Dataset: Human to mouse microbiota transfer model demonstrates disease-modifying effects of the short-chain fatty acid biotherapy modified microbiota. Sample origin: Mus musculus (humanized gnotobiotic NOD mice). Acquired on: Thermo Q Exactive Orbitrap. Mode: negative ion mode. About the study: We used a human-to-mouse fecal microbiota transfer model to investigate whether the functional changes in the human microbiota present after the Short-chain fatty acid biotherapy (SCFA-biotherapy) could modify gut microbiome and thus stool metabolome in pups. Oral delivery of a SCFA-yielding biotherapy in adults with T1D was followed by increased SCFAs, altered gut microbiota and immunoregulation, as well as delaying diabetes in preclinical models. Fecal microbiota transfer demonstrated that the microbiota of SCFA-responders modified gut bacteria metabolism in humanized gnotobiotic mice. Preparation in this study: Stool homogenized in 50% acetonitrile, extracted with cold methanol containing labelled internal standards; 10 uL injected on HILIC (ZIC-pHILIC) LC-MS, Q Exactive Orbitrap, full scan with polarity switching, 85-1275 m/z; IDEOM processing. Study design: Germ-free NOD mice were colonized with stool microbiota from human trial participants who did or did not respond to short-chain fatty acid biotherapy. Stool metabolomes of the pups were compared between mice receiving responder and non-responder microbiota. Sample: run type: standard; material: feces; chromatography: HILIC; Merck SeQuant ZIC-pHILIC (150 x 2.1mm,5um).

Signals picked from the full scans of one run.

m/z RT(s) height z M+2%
599.8325 751 3.3e4 - -
185.9712 752 5.8e4 - -
384.8747 752 4.4e4 - -
504.8585 752 4.3e4 - -
891.6890 752 3.4e4 - -
381.8688 753 3.3e4 - -
283.0675 754 8.2e4 - -
765.7265 754 4.5e4 - -
743.7378 754 3.9e4 - -
442.8603 754 3.9e4 - -
864.7175 754 3.6e4 - -
355.8727 755 1.6e5 - -
401.3692 755 8.2e4 - -
545.8147 755 6.8e4 - -
874.6933 755 5.9e4 - -
671.7886 755 3.7e4 - -
810.7230 756 4.0e4 - -
247.9182 756 3.5e4 - -
643.7949 756 3.1e4 - -
165.0404 756 3.0e4 - -
640.7821 757 6.6e4 - -
106.0410 757 6.2e4 - -
821.7150 757 5.7e4 - -
374.0244 757 3.7e4 - -
186.9722 757 3.6e4 - -
668.7652 757 3.4e4 - -
557.8414 757 3.4e4 - -
356.9039 758 1.4e5 - -
331.0641 758 9.5e4 - -
352.0425 758 9.1e4 - -
771.7410 758 7.7e4 - -
418.3579 758 4.7e4 2 -
980.6565 758 3.5e4 - -
492.8328 759 7.5e4 - -
654.7864 759 6.4e4 - -
323.0377 759 4.6e4 - -
648.7706 759 4.0e4 - -
167.9608 759 3.7e4 - -
579.8114 760 1.3e5 - -
768.7322 760 8.3e4 - -
693.7642 760 6.4e4 - -
886.7200 760 3.6e4 - -
785.7264 760 3.3e4 - -
523.8186 760 1.3e5 - -
470.8366 760 1.2e5 - -
844.7219 760 5.5e4 - -
947.6749 760 3.8e4 - -
774.7367 760 3.2e4 - -
100.9733 761 8.5e4 - -
144.9560 761 3.7e4 - -
626.7788 761 3.6e4 - -
230.9361 761 3.5e4 - -
565.8254 761 3.2e4 - -
609.7877 762 1.2e5 - -
345.8793 762 3.8e4 - -
100.9784 763 5.6e4 - -
826.7259 763 3.8e4 - -
313.9176 763 3.1e4 - -
679.5015 763 3.0e4 - -
189.9428 764 5.0e4 - -
1114.6186 764 3.6e4 - -
799.7292 764 3.2e4 - -
144.9635 764 3.0e4 - -
389.8764 765 1.4e5 - -
735.7491 765 7.4e4 - -
420.8761 765 3.8e4 - -
610.8232 765 3.3e4 - -
143.0349 766 3.4e4 - -
368.8863 766 3.0e4 - -
418.8586 767 4.5e4 - -
858.7010 769 5.6e4 - -
673.7634 770 5.6e4 - -
352.9953 771 3.4e4 - -
442.8578 771 3.2e4 - -
225.0491 772 1.1e5 - -
458.9596 772 5.3e4 - -
142.0644 772 3.3e4 - -
1008.6487 772 3.1e4 - -
398.8617 772 3.1e4 - -
181.0594 773 1.7e5 - -
392.9878 773 5.8e4 - -
287.0237 773 5.3e4 - -
564.9231 773 4.2e4 - -
203.0414 774 4.7e4 - -
96.9881 775 7.6e4 - -
100.9923 775 6.2e4 - -
224.8034 776 1.1e5 - -
215.8375 776 5.8e4 - -
135.0299 776 4.5e4 - -
864.7186 777 3.0e4 - -
226.8011 778 8.6e4 - -
265.1477 778 3.1e4 - -
579.2409 779 1.0e5 1 -
175.0611 779 8.8e4 - -
296.1000 780 6.2e4 - -
318.0818 780 4.8e4 - -
314.1105 780 4.2e4 - -
947.6734 780 3.2e4 - -
222.0982 780 2.2e5 - -
213.0356 780 3.8e4 - -
